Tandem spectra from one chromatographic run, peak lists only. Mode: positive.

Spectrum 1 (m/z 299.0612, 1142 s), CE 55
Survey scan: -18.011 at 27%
73.0474 : 492, 91.0578 : 999, 227.0404 : 85, 266.9988 : 420, 267.9996 : 470, 268.9959 : 542, 283.0303 : 400, 284.0316 : 359, 285.0284 : 437, 299.0620 : 325

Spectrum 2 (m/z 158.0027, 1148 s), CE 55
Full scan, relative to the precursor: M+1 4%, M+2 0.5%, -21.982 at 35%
55.9353 : 233, 60.9873 : 27, 71.9300 : 31, 72.9378 : 105, 78.9976 : 258, 90.9482 : 43, 97.0080 : 999, 106.9922 : 193, 125.0026 : 452, 128.9504 : 43

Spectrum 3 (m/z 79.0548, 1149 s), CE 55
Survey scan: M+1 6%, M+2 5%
50.0160 : 17, 51.0238 : 38, 53.0395 : 340, 55.0187 : 17, 61.0115 : 33, 62.0193 : 11, 63.9985 : 114, 72.9377 : 18, 77.0392 : 42, 79.0548 : 999

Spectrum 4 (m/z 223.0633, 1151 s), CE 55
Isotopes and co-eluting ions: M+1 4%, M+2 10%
73.0474 : 302, 79.0546 : 44, 91.0581 : 482, 93.0702 : 155, 97.0086 : 34, 169.0345 : 65, 176.9842 : 34, 209.0113 : 999, 210.0117 : 66, 214.9836 : 56

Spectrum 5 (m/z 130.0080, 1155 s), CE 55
86.0970 : 36, 88.1125 : 999, 89.1158 : 28, 97.0079 : 53

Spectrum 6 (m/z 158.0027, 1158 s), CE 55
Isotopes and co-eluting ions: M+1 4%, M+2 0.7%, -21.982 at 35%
55.9352 : 211, 71.9300 : 27, 72.9377 : 105, 78.9976 : 275, 90.9482 : 46, 97.0079 : 999, 106.9921 : 201, 120.0238 : 29, 125.0025 : 455, 128.9507 : 41

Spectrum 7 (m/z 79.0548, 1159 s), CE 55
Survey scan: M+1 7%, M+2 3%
51.0238 : 38, 53.0394 : 336, 54.0428 : 8, 55.0187 : 16, 61.0114 : 29, 62.0193 : 10, 63.9985 : 108, 72.9378 : 24, 77.0391 : 44, 79.0548 : 999

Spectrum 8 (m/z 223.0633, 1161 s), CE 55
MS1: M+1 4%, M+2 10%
73.0474 : 410, 91.0579 : 647, 93.0702 : 215, 121.0658 : 38, 123.9826 : 34, 169.0346 : 153, 207.0317 : 77, 209.0110 : 999, 210.0136 : 77

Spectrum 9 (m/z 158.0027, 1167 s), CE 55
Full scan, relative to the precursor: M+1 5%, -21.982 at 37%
55.9352 : 225, 60.9871 : 28, 72.9378 : 85, 78.9976 : 248, 90.9482 : 52, 97.0079 : 999, 106.9921 : 196, 120.0235 : 30, 125.0025 : 450, 128.9508 : 56

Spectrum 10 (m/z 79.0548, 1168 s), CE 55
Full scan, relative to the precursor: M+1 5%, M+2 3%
50.0160 : 14, 51.0238 : 42, 53.0394 : 349, 54.0428 : 14, 55.0187 : 17, 61.0114 : 31, 63.9985 : 112, 72.9377 : 16, 77.0392 : 40, 79.0548 : 999

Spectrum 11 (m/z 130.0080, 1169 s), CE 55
86.0969 : 36, 88.1125 : 999, 97.0079 : 45

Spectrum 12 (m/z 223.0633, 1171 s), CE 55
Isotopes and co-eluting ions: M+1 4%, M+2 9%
73.0475 : 355, 79.0548 : 43, 91.0581 : 479, 93.0703 : 156, 149.0237 : 35, 169.0345 : 61, 207.0307 : 110, 209.0113 : 999, 210.0132 : 144, 214.9848 : 66

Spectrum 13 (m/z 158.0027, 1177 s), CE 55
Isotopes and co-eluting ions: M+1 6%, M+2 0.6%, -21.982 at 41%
55.9352 : 194, 72.9377 : 100, 78.9976 : 263, 90.9481 : 45, 97.0079 : 999, 106.9921 : 161, 120.0234 : 37, 125.0025 : 445, 128.9510 : 43, 146.9610 : 31

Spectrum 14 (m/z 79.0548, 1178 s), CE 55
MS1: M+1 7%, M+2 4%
50.0159 : 8, 51.0238 : 40, 53.0394 : 329, 55.0187 : 16, 61.0114 : 29, 62.0193 : 8, 63.9985 : 109, 72.9378 : 19, 77.0392 : 43, 79.0548 : 999

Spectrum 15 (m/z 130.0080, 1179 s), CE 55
86.0969 : 37, 88.1125 : 999, 89.1160 : 28, 97.0079 : 42

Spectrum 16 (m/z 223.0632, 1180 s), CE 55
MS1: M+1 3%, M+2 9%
73.0475 : 357, 75.0266 : 35, 79.0547 : 44, 91.0580 : 558, 93.0704 : 211, 169.0344 : 42, 207.0315 : 122, 209.0111 : 999, 210.0115 : 69, 214.9852 : 64

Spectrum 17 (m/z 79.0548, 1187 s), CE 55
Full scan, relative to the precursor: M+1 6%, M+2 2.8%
50.0159 : 8, 51.0238 : 38, 53.0394 : 332, 55.0186 : 16, 61.0114 : 32, 62.0193 : 12, 63.9985 : 118, 72.9377 : 19, 77.0392 : 47, 79.0548 : 999

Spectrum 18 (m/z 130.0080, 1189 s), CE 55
86.0969 : 38, 88.1125 : 999, 97.0079 : 48

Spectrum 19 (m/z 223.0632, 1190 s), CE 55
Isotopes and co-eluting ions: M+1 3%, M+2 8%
73.0475 : 294, 91.0580 : 526, 93.0700 : 138, 169.0341 : 55, 171.0132 : 41, 196.9754 : 57, 207.0319 : 144, 209.0111 : 999, 210.0116 : 151, 214.9846 : 110

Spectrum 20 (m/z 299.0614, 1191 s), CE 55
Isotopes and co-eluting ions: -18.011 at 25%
73.0474 : 422, 91.0577 : 999, 93.0546 : 165, 266.9976 : 399, 267.9991 : 490, 268.9957 : 483, 283.0286 : 364, 284.0309 : 329, 285.0282 : 368, 299.0609 : 324

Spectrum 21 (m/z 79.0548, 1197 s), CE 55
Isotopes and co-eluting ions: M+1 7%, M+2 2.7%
50.0160 : 9, 51.0238 : 35, 53.0394 : 320, 55.0187 : 17, 61.0114 : 42, 62.0193 : 8, 63.9985 : 114, 72.9377 : 15, 77.0392 : 42, 79.0548 : 999

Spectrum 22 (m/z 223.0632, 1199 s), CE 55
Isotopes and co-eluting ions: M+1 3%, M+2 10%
73.0474 : 453, 91.0579 : 572, 93.0702 : 138, 169.0340 : 64, 178.9708 : 45, 190.9989 : 43, 207.0313 : 131, 209.0113 : 999, 210.0114 : 151, 214.9848 : 71

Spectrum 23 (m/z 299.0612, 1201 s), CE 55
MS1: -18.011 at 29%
73.0473 : 235, 91.0579 : 999, 225.0431 : 134, 266.9986 : 475, 267.9986 : 775, 268.9960 : 606, 283.0303 : 460, 284.0300 : 280, 285.0276 : 740

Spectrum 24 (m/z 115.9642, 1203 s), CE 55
55.0551 : 197, 57.9356 : 83, 59.0500 : 99, 74.0606 : 42, 74.9381 : 328, 75.0267 : 300, 88.0763 : 51, 92.9485 : 113, 93.0370 : 999, 97.0079 : 69

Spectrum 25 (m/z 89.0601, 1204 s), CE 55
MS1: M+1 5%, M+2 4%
62.6717 : 671, 68.8114 : 999, 76.8791 : 718

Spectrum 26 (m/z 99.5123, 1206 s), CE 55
51.1650 : 796, 51.1914 : 794, 53.1728 : 875, 58.4667 : 803, 81.5921 : 999

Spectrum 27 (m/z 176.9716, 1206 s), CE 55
57.3883 : 779, 60.3501 : 999, 60.6276 : 844, 75.3589 : 959, 75.6984 : 886, 139.2192 : 925

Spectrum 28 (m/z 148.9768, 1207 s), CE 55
51.7253 : 819, 70.3063 : 730, 72.0298 : 999, 121.2439 : 863

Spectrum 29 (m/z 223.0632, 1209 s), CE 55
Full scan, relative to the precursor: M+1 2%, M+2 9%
68.5449 : 994, 162.3020 : 839, 165.6463 : 900, 174.6322 : 999

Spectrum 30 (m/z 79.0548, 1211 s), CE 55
50.8659 : 877, 58.1374 : 999, 67.7344 : 761, 68.5016 : 791, 77.3038 : 908

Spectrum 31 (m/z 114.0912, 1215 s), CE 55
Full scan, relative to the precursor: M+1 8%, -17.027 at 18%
74.1661 : 772, 91.8104 : 999, 96.7554 : 738, 111.4242 : 727

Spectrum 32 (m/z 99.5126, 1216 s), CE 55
86.0204 : 986, 93.9345 : 999

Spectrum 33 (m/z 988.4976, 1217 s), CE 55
111.0173 : 939, 226.9156 : 916, 270.3302 : 853, 398.3076 : 873, 466.3747 : 955, 518.7439 : 999, 709.1301 : 959

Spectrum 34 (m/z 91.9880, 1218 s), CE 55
51.0238 : 47, 53.0394 : 999, 59.9311 : 170, 63.0085 : 81, 65.0392 : 311, 74.0480 : 44, 77.0391 : 98, 81.0339 : 45, 89.0025 : 202, 90.0013 : 40

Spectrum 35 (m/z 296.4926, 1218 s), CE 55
73.0474 : 60, 91.0578 : 556, 114.0735 : 108, 225.0424 : 188, 227.0216 : 48, 265.0185 : 39, 266.9987 : 666, 281.0503 : 38, 283.0299 : 999, 285.0088 : 44

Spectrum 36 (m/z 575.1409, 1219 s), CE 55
238.7838 : 798, 304.0704 : 999, 326.8389 : 874, 357.9947 : 850, 495.3532 : 981

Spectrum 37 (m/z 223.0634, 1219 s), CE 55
52.5346 : 839, 69.7075 : 892, 81.1787 : 952, 83.0795 : 832, 142.6032 : 999, 204.5342 : 966

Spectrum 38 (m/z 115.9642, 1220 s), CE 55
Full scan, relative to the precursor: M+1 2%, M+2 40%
55.0550 : 150, 59.0500 : 74, 75.0266 : 72, 88.0761 : 44, 92.9485 : 34, 93.0370 : 999, 97.0079 : 331, 107.0525 : 54, 110.9586 : 37, 111.0473 : 44

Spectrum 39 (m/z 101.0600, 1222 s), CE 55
51.1694 : 999, 56.0880 : 950, 58.2735 : 823, 59.1217 : 942, 63.4506 : 925, 75.6935 : 963

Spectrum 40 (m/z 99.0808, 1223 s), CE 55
54.6516 : 154, 70.0409 : 160, 70.2147 : 182, 77.4538 : 156, 81.0704 : 999, 88.2026 : 200, 92.0835 : 206

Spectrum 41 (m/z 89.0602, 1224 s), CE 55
53.3258 : 928, 53.6151 : 999, 54.3859 : 876

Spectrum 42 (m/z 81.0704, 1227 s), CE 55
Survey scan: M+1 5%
53.7699 : 999, 62.0122 : 913, 66.3940 : 906

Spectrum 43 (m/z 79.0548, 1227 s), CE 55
56.7094 : 833, 74.2178 : 999

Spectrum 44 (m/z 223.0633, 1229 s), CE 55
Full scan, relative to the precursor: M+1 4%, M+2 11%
61.0111 : 38, 73.0474 : 321, 91.0578 : 406, 155.9742 : 52, 169.0347 : 140, 178.9709 : 51, 207.0325 : 53, 209.0111 : 999, 210.0112 : 104, 214.9854 : 38

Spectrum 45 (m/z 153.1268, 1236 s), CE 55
61.3699 : 944, 126.1019 : 999

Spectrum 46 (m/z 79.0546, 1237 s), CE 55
50.0160 : 9, 51.0238 : 45, 53.0395 : 337, 55.0187 : 14, 61.0114 : 18, 63.9985 : 50, 77.0393 : 48, 79.0548 : 999

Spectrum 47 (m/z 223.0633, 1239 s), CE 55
55.9350 : 37, 73.0474 : 328, 91.0578 : 582, 93.0705 : 58, 155.9737 : 40, 169.0344 : 174, 196.9755 : 49, 207.0318 : 145, 209.0112 : 999, 210.0110 : 70

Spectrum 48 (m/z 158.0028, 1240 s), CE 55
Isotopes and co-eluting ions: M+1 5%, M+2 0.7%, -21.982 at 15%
55.9352 : 789, 90.9481 : 205, 97.0079 : 999, 106.9921 : 224, 108.9584 : 155, 120.0236 : 175, 125.0025 : 711, 125.9609 : 134, 128.9506 : 156, 146.9611 : 186

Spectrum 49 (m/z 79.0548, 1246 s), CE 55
50.1125 : 975, 52.3082 : 817, 56.9848 : 999, 57.9486 : 866, 58.9240 : 859

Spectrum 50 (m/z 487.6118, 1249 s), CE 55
143.1310 : 938, 224.2203 : 844, 244.1995 : 890, 330.8591 : 824, 340.7323 : 999, 422.2513 : 939

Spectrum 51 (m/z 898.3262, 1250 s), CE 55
140.8553 : 835, 158.9204 : 911, 340.2909 : 999, 872.1797 : 977

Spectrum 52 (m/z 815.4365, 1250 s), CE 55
198.7659 : 885, 208.8287 : 862, 581.3441 : 999, 602.1346 : 987, 611.7493 : 905, 634.8705 : 904

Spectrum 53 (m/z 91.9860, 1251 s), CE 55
51.0238 : 117, 53.0394 : 999, 57.9356 : 115, 59.9310 : 401, 65.0393 : 363, 75.0267 : 41, 77.0393 : 124, 81.0341 : 79, 89.0024 : 554, 90.0011 : 83

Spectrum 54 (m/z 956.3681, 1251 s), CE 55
208.1688 : 830, 214.1314 : 849, 344.9618 : 825, 419.4424 : 830, 888.4927 : 999

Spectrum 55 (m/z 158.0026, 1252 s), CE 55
75.7235 : 981, 78.8803 : 999, 118.0949 : 942

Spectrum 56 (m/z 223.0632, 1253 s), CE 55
57.7532 : 879, 59.7135 : 822, 62.1882 : 826, 71.5570 : 999, 100.1986 : 908, 117.1406 : 954

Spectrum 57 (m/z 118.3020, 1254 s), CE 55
52.2408 : 654, 52.7925 : 846, 55.0247 : 776, 55.3891 : 854, 68.1720 : 847, 85.7021 : 999

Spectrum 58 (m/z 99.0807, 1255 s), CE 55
56.0442 : 767, 79.2656 : 882, 82.6167 : 999, 84.7075 : 867, 86.0111 : 941, 93.6837 : 899

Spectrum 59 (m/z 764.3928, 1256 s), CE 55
71.0361 : 773, 203.1943 : 809, 242.9775 : 971, 364.8380 : 874, 643.7130 : 999

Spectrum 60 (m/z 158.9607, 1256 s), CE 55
57.1052 : 780, 70.0408 : 858, 74.5308 : 961, 79.9249 : 806, 112.4508 : 946, 140.7712 : 999

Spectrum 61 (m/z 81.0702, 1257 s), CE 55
57.3648 : 773, 72.5095 : 837, 76.0306 : 999

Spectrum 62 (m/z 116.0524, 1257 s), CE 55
50.3136 : 666, 55.1411 : 685, 58.2820 : 776, 59.2731 : 732, 67.2671 : 768, 92.7724 : 999

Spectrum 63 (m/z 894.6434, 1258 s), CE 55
138.9288 : 826, 156.0908 : 802, 475.2917 : 999, 738.8446 : 951

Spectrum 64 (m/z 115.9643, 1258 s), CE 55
68.0329 : 949, 72.7187 : 999

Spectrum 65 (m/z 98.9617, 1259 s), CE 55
50.4598 : 623, 51.7131 : 640, 56.8130 : 817, 58.5716 : 665, 65.6400 : 807, 86.7404 : 999, 97.3949 : 756

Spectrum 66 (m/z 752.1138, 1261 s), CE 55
59.0158 : 756, 172.0015 : 866, 195.1780 : 804, 198.8819 : 771, 235.0607 : 834, 369.4496 : 846, 434.5094 : 788, 469.0016 : 999, 488.5630 : 844, 651.3922 : 811

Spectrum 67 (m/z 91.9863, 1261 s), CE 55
58.5410 : 874, 68.8390 : 999, 87.6731 : 909

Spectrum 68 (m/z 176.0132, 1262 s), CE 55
51.7446 : 913, 55.6767 : 750, 63.9839 : 825, 64.3251 : 975, 135.1238 : 914, 152.7130 : 999

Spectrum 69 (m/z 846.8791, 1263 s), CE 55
76.3315 : 752, 114.3182 : 843, 184.8676 : 760, 223.1735 : 931, 434.6110 : 999, 624.8423 : 807

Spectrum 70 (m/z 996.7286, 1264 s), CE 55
100.9636 : 779, 237.8939 : 652, 360.1687 : 999, 488.7922 : 898

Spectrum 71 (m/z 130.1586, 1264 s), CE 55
51.2680 : 877, 59.6034 : 811, 61.8273 : 812, 66.5422 : 846, 66.7168 : 807, 69.0601 : 972, 70.9356 : 841, 78.7108 : 999, 80.6439 : 923, 105.4794 : 837

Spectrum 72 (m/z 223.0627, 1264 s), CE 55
74.0406 : 923, 120.9923 : 985, 145.1747 : 915, 196.0585 : 999

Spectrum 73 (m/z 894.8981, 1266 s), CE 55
77.9071 : 648, 185.9377 : 679, 339.7391 : 788, 354.3052 : 705, 550.5883 : 888, 819.5141 : 999

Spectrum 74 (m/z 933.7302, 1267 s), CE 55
114.0081 : 975, 123.0152 : 772, 222.8082 : 919, 350.2783 : 803, 357.3356 : 811, 710.3237 : 999

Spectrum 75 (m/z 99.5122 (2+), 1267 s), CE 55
55.0794 : 784, 60.4814 : 737, 61.4699 : 742, 75.5124 : 852, 148.5268 : 999

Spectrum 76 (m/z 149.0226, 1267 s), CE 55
52.1465 : 648, 90.8404 : 926, 124.4381 : 999

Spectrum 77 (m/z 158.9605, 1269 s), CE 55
54.5693 : 628, 55.8943 : 651, 70.1956 : 628, 71.5351 : 693, 71.8556 : 865, 77.4065 : 669, 78.8318 : 999, 84.8719 : 678, 89.7501 : 663, 90.3481 : 625

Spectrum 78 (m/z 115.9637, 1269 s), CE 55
79.0883 : 830, 98.3330 : 999, 112.0624 : 961

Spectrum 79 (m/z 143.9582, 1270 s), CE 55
62.7938 : 719, 65.1110 : 886, 75.3696 : 679, 80.6667 : 719, 102.5657 : 924, 115.5158 : 805, 118.7562 : 742, 127.1898 : 999

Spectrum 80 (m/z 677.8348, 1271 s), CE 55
55.8901 : 739, 118.0244 : 899, 158.9708 : 958, 283.2093 : 958, 602.3149 : 999

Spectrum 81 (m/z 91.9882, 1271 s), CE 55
52.4635 : 827, 63.4954 : 793, 70.4519 : 952, 73.8128 : 898, 74.2188 : 999

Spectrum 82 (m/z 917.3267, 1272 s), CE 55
67.9893 : 727, 68.8319 : 748, 104.1603 : 853, 149.4849 : 862, 201.0517 : 896, 384.5252 : 999, 903.8298 : 892

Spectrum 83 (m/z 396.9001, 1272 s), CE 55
61.9829 : 695, 73.9247 : 722, 187.0370 : 773, 196.7935 : 999, 226.2444 : 830, 248.2511 : 829

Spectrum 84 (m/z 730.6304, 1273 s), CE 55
57.0562 : 683, 171.8536 : 911, 242.1471 : 999, 287.9586 : 871, 295.0227 : 825, 341.2366 : 839, 633.5870 : 837

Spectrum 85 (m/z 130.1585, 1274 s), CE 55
57.2483 : 790, 109.5122 : 890, 123.4822 : 999

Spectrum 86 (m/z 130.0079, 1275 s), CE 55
51.5599 : 682, 53.7116 : 740, 69.4482 : 859, 78.4610 : 838, 78.5483 : 968, 94.8828 : 868, 118.2445 : 999

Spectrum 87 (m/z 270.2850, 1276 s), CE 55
56.0382 : 900, 80.0344 : 999, 90.8636 : 919, 145.1103 : 954, 266.8645 : 992

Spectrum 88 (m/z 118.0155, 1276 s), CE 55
63.3518 : 930, 63.5006 : 938, 66.7361 : 841, 73.1967 : 999, 75.6035 : 965

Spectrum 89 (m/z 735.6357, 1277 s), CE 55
61.7932 : 864, 67.6169 : 867, 101.8295 : 841, 154.7692 : 999

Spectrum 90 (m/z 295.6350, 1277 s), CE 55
60.1443 : 815, 63.9123 : 764, 69.2046 : 920, 90.8052 : 770, 95.3605 : 859, 96.4188 : 761, 167.2856 : 796, 177.7667 : 783, 290.0630 : 999, 291.2310 : 959

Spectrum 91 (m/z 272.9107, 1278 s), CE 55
53.7818 : 994, 57.7063 : 881, 121.4461 : 890, 126.8004 : 849, 183.5256 : 999

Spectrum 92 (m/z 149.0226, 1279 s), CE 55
89.9462 : 869, 109.1471 : 963, 144.5898 : 999

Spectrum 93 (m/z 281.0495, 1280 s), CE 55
69.7820 : 779, 72.3572 : 772, 79.1346 : 782, 89.2048 : 863, 89.4426 : 815, 145.1501 : 860, 153.5915 : 999

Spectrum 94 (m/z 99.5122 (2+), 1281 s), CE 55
53.0394 : 28, 55.0551 : 155, 57.0343 : 44, 57.9356 : 36, 79.0548 : 224, 81.0704 : 999, 82.0737 : 84

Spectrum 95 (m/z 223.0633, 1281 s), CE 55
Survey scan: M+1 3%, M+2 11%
111.5022 : 907, 129.3281 : 940, 145.6491 : 913, 164.3716 : 976, 204.7449 : 999

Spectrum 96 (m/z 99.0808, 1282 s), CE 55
56.3973 : 690, 57.6677 : 808, 65.3251 : 999, 66.9596 : 757, 81.7616 : 788, 89.9333 : 784, 95.0118 : 779

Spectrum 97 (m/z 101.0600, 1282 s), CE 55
71.1167 : 940, 89.3091 : 999

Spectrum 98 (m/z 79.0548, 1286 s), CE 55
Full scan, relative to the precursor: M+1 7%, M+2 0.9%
55.6569 : 842, 58.1311 : 805, 60.4066 : 820, 60.6937 : 805, 65.9426 : 999, 66.2099 : 881, 66.7918 : 829, 68.2347 : 825, 70.0576 : 828, 71.1920 : 907

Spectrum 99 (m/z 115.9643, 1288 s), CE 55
55.0551 : 138, 57.9356 : 75, 59.0499 : 86, 73.9304 : 51, 74.9381 : 203, 75.0267 : 359, 78.9975 : 120, 92.9484 : 73, 93.0370 : 999, 97.0079 : 759

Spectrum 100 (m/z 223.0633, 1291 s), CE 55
63.8699 : 908, 76.0500 : 847, 76.8387 : 908, 177.1122 : 955, 190.6673 : 999, 210.2439 : 939

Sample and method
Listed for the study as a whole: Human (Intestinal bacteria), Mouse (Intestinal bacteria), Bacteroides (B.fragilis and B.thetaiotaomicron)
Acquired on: Thermo Q-Exactive HF
Material: microbial cells
Method: Fmoc-derivatization-LC-HRMS
Treatment: 13C-labelled inulin tracer
Time: 24 h
Run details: sample source: mouse feces
Title: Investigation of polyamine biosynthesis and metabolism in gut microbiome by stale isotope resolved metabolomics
